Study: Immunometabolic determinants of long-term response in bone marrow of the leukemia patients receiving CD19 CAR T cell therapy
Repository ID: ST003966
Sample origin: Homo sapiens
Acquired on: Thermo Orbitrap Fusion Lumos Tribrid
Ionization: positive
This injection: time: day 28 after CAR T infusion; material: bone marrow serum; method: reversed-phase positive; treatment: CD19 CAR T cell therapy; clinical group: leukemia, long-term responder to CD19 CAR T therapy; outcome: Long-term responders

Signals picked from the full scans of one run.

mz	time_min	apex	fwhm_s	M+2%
265.2526	11.19	3.3e6	3	-
228.1263	11.19	2.9e6	3	-
338.1575	11.19	2.1e6	5	-
396.1994	11.19	1.8e6	3	-
562.1484	11.19	1.7e6	4	-
339.2892	11.19	1.7e6	3	-
414.2176	11.19	1.7e6	2	-
413.2189	11.19	1.4e6	3	-
753.1868	11.19	1.3e6	3	-
131.5335	11.19	1.3e6	87	-
745.6828	11.19	1.2e6	12	-
563.1476	11.19	1.1e6	2	-
719.4967	11.19	9.9e5	7	-
140.9957	11.19	3.8e6	78	-
750.5178	11.19	2.4e6	6	-
745.5163	11.19	1.9e6	6	-
786.3462	11.19	1.5e6	4	-
794.7503	11.19	1.3e6	16	-
775.0329	11.19	1.2e6	10	-
713.9959	11.19	1.2e6	8	-
763.5245	11.19	1.1e6	7	-
731.1743	11.19	9.3e5	9	-
253.1046	11.19	9.0e5	14	-
455.2256	11.19	8.8e5	3	-
756.7268	11.20	1.9e6	4	-
824.5736	11.20	1.4e6	9	-
696.9863	11.20	1.0e6	8	-
680.4773	11.20	9.7e5	15	-
738.6792	11.20	9.5e5	7	-
704.4882	11.21	1.6e6	7	-
823.9686	11.21	1.3e6	8	-
815.3648	11.21	1.3e6	11	-
514.2408	11.22	3.7e6	4	-
727.5059	11.22	2.2e6	5	-
768.5341	11.22	1.6e6	15	-
723.8364	11.22	1.5e6	4	-
824.3692	11.22	1.4e6	5	-
721.6685	11.22	1.4e6	5	-
762.8609	11.22	1.4e6	15	-
535.2524	11.22	1.4e6	3	-
714.1631	11.22	1.3e6	10	-
784.5444	11.22	1.2e6	4	-
753.0195	11.22	1.2e6	4	-
460.2035	11.22	9.7e5	25	-
595.3505	11.22	8.8e5	2	-
561.4126	11.23	3.9e6	3	-
815.5656	11.23	1.8e6	7	-
503.4094	11.23	1.7e6	3	-
596.3487	11.23	1.6e6	4	-
539.4303	11.23	1.3e6	4	-
101.0116	11.23	9.1e5	12	-
724.1714	11.23	8.4e5	4	-
143.9590	11.24	2.4e6	78	-
794.5482	11.24	1.7e6	20	-
770.5338	11.24	1.7e6	5	-
143.9809	11.24	1.6e6	83	-
165.9909	11.24	1.4e6	10	-
710.0974	11.24	1.3e6	3	-
699.4877	11.24	1.3e6	11	-
209.1536	11.24	9.9e5	3	-
469.3886	11.25	4.7e6	5	-
226.1804	11.25	2.0e6	3	-
491.3708	11.25	1.9e6	7	-
526.3064	11.25	1.8e6	3	-
780.0389	11.25	1.7e6	4	-
706.8252	11.25	1.7e6	10	-
739.3161	11.25	1.5e6	7	-
433.3676	11.25	1.5e6	5	-
811.5592	11.25	1.4e6	10	-
768.7358	11.25	1.4e6	8	-
415.3575	11.25	1.3e6	3	-
334.9120	11.25	1.3e6	13	-
758.3709	11.25	1.2e6	3	-
188.9786	11.25	1.1e6	38	-
565.3714	11.25	1.1e6	4	-
698.4872	11.25	9.1e5	8	-
589.4460	11.25	7.7e5	5	-
563.4279	11.26	3.3e6	3	-
777.1399	11.26	1.6e6	14	-
841.5774	11.26	1.2e6	11	-
756.5224	11.26	1.2e6	8	-
728.5021	11.26	1.1e6	9	-
853.5883	11.26	1.1e6	11	-
665.4625	11.26	9.8e5	6	-
772.8666	11.26	8.2e5	4	-
525.3064	11.26	7.9e5	6	-
739.1160	11.27	1.6e6	6	-
753.1870	11.27	8.3e5	8	-
178.2889	11.28	2.8e6	2	-
755.5235	11.28	1.5e6	23	-
804.5527	11.28	1.3e6	22	-
770.3665	11.28	1.2e6	8	-
882.6076	11.28	1.2e6	17	-
779.7053	11.28	1.2e6	2	-
768.3343	11.28	1.1e6	15	-
787.3775	11.28	1.1e6	4	-
797.7542	11.28	9.2e5	10	-
908.6279	11.28	8.7e5	4	-
725.7611	11.28	8.2e5	4	-
836.0796	11.28	8.1e5	3	-
778.5333	11.28	8.1e5	9	-
806.7593	11.29	1.6e6	8	-
770.1984	11.29	1.4e6	15	-
763.0299	11.29	1.0e6	7	-
873.5992	11.29	9.4e5	6	-
799.0572	11.29	8.3e5	3	-
532.3116	11.29	8.1e5	15	-
801.8856	11.29	7.8e5	4	-
786.1456	11.30	1.6e6	12	-
747.7203	11.30	1.3e6	6	-
716.4978	11.30	1.1e6	9	-
738.3457	11.30	9.4e5	8	-
714.4999	11.30	9.3e5	7	-
740.5146	11.30	9.3e5	9	-
865.1980	11.30	9.2e5	5	-
109.1012	11.30	9.0e5	33	-
185.9887	11.30	8.2e5	17	-
228.1960	11.31	2.0e6	4	-
759.7308	11.31	1.6e6	7	-
787.5453	11.31	1.4e6	11	-
692.1489	11.31	1.1e6	7	-
923.6363	11.31	1.1e6	9	-
285.0945	11.31	9.5e5	45	-
818.1691	11.31	9.1e5	10	-
872.1046	11.31	7.7e5	4	-
765.5323	11.32	2.2e6	5	-
772.5346	11.32	1.5e6	8	-
334.2225	11.32	1.4e6	31	-
244.1908	11.32	1.2e6	4	-
731.3414	11.32	1.2e6	4	-
712.9011	11.32	1.1e6	3	-
818.5664	11.32	1.0e6	3	-
739.5150	11.32	9.3e5	9	-
824.1702	11.32	9.1e5	12	-
786.5444	11.32	9.1e5	10	-
823.5674	11.32	8.2e5	6	-
804.0523	11.32	8.0e5	4	-
835.5777	11.33	1.6e6	11	-
774.5350	11.33	1.2e6	7	-
791.5507	11.33	1.1e6	9	-
826.9722	11.33	9.6e5	7	-
554.4782	11.33	8.9e5	7	-
270.1029	11.33	8.5e5	13	-
762.5311	11.33	1.7e6	10	-
797.5514	11.33	1.4e6	11	-
692.4842	11.33	1.4e6	14	-
804.2220	11.33	1.2e6	5	-
788.9498	11.34	1.7e6	6	-
748.1847	11.34	1.2e6	6	-
458.2750	11.34	1.1e6	64	-
721.7063	11.34	1.0e6	8	-
288.1808	11.34	1.0e6	32	-
709.1605	11.34	9.9e5	8	-
1222.3420	11.34	9.7e5	8	-
818.3683	11.34	9.6e5	7	-
269.1382	11.34	8.2e5	24	-
459.2660	11.35	3.1e6	2	-
491.3709	11.35	2.8e6	4	-
149.0961	11.35	2.4e6	32	-
278.1387	11.35	2.0e6	31	-
789.1494	11.35	1.8e6	7	-
504.3194	11.35	1.8e6	6	-
759.5300	11.35	1.3e6	11	-
304.1758	11.35	1.2e6	29	-
827.1736	11.35	1.1e6	7	-
740.6795	11.35	1.1e6	5	-
434.2386	11.35	1.1e6	39	-
179.1067	11.35	1.0e6	32	-
436.2541	11.35	9.9e5	30	-
788.7486	11.35	9.8e5	8	-
402.2851	11.35	9.6e5	12	-
111.0804	11.35	9.3e5	67	-
114.0913	11.35	9.1e5	22	-
750.9242	11.35	8.3e5	14	-
139.1118	11.35	8.1e5	31	-
135.1168	11.35	8.1e5	22	-
779.5388	11.35	7.9e5	6	-
178.2890	11.36	4.7e6	4	-
397.2167	11.36	2.6e6	3	-
476.2854	11.36	1.8e6	19	-
589.4443	11.36	1.7e6	3	-
392.2280	11.36	1.5e6	24	-
731.5061	11.36	1.5e6	19	-
294.1338	11.36	1.4e6	15	-
519.4031	11.36	1.3e6	3	-
339.1415	11.36	1.3e6	9	-
316.1756	11.36	1.2e6	31	-
498.4514	11.36	1.2e6	3	-
780.1436	11.36	1.2e6	12	-
446.3113	11.36	1.2e6	16	-
782.5418	11.36	1.2e6	5	-
320.2069	11.36	1.1e6	17	-
369.1889	11.36	1.1e6	20	-
497.2723	11.36	1.1e6	9	-
885.6087	11.36	1.1e6	12	-
378.2487	11.36	9.9e5	15	-
423.2357	11.36	9.8e5	2	-
441.2098	11.36	9.8e5	7	-
534.3272	11.36	9.7e5	22	-
444.2592	11.36	9.6e5	25	-
